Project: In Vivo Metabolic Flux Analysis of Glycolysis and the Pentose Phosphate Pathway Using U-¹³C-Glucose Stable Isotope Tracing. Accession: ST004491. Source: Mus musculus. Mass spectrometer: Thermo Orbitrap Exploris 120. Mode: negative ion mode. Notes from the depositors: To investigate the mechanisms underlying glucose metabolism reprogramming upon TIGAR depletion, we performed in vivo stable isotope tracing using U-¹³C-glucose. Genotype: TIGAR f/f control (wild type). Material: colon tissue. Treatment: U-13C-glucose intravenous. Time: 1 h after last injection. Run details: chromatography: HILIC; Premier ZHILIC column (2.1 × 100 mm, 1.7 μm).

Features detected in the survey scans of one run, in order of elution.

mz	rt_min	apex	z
592.3618	0.55	2.8e5	-
387.2538	0.55	2.8e5	-
884.6016	0.55	2.5e5	-
467.1745	0.55	2.2e5	-
498.2625	0.55	2.0e5	-
383.2229	0.55	1.8e5	-
197.1183	0.55	1.8e5	-
957.5960	0.55	1.7e5	-
405.2646	0.55	1.4e6	1
383.2439	0.55	1.3e6	1
427.2621	0.55	1.2e6	1
201.0255	0.55	9.1e5	-
369.2282	0.55	8.5e5	-
578.2191	0.55	5.8e5	-
457.2961	0.55	4.9e5	-
914.6485	0.55	3.8e5	1
120.0316	0.55	3.3e5	-
424.2471	0.55	3.2e5	-
870.5863	0.55	3.2e5	-
597.3458	0.55	3.0e5	-
844.5705	0.55	2.8e5	1
503.3379	0.55	2.2e5	-
327.2542	0.55	2.2e5	-
306.0766	0.55	2.1e5	-
697.3587	0.55	2.0e5	-
465.2858	0.56	6.0e5	-
663.3181	0.56	5.9e5	1
487.2735	0.56	4.1e5	-
451.3055	0.56	2.4e5	-
491.2107	0.56	2.3e5	-
538.3149	0.56	1.9e5	-
159.1026	0.56	1.9e5	-
696.3578	0.56	1.7e5	-
489.2625	0.56	2.1e5	-
208.9762	0.57	3.9e5	-
119.0170	0.57	2.5e5	-
504.2634	0.57	4.1e5	-
621.3049	0.57	3.1e5	-
550.3152	0.57	2.9e5	-
339.0543	0.57	2.5e5	-
112.9856	0.59	7.1e5	-
188.9863	0.60	1.5e6	1
473.2821	0.61	2.1e5	-
636.3494	0.63	3.3e5	-
134.8947	0.63	1.0e6	-
112.0516	0.63	6.6e5	-
480.3010	0.64	3.4e5	-
73.0295	0.65	5.4e5	-
201.0255	0.66	6.9e5	-
112.0517	0.67	6.0e5	-
491.2391	0.68	2.1e5	-
171.1027	0.69	2.7e5	-
241.0830	0.69	4.1e5	1
247.0282	0.69	3.3e5	-
239.0310	0.71	4.5e5	-
302.0267	0.72	2.0e5	-
174.0230	0.72	4.8e5	-
173.9866	0.73	1.6e5	-
137.0244	0.74	1.7e5	-
141.0170	0.75	4.4e5	-
203.0020	0.75	2.0e5	-
201.0255	0.75	9.0e5	-
200.0135	0.77	4.8e5	1
228.1605	0.78	2.3e5	-
182.0459	0.79	2.7e5	-
606.3527	0.80	5.2e5	1
311.2229	0.80	1.9e5	-
634.3841	0.81	1.7e5	1
116.9286	0.82	1.4e6	-
129.0557	0.82	5.0e5	-
217.0176	0.85	4.2e5	1
217.0354	0.87	1.7e5	-
116.9286	0.88	1.5e6	-
259.0459	0.88	3.9e5	-
141.0170	0.88	4.2e5	-
227.0674	0.88	2.4e5	-
526.3053	0.90	2.5e5	-
405.2646	0.91	7.8e5	1
149.0608	0.91	3.0e5	-
201.0255	0.91	1.0e6	-
194.9058	0.91	3.4e5	-
546.2816	0.92	4.0e5	-
136.0040	0.93	1.9e5	-
223.0360	0.93	1.3e6	1
562.2553	0.93	3.0e5	1
600.3236	0.93	2.3e5	-
619.2889	0.94	3.7e5	-
194.9058	0.95	4.0e5	-
599.3203	0.97	7.8e5	-
597.3047	0.97	2.9e5	-
141.0170	0.97	4.2e5	-
80.9652	0.97	3.4e5	-
196.9943	0.97	2.2e5	-
257.0779	0.98	2.1e5	1
522.2838	0.98	4.6e5	-
154.9474	0.99	5.2e5	-
119.9761	1.00	1.8e5	-
172.9579	1.01	3.7e5	-
85.0043	1.03	4.4e5	-
203.0020	1.03	2.7e5	1
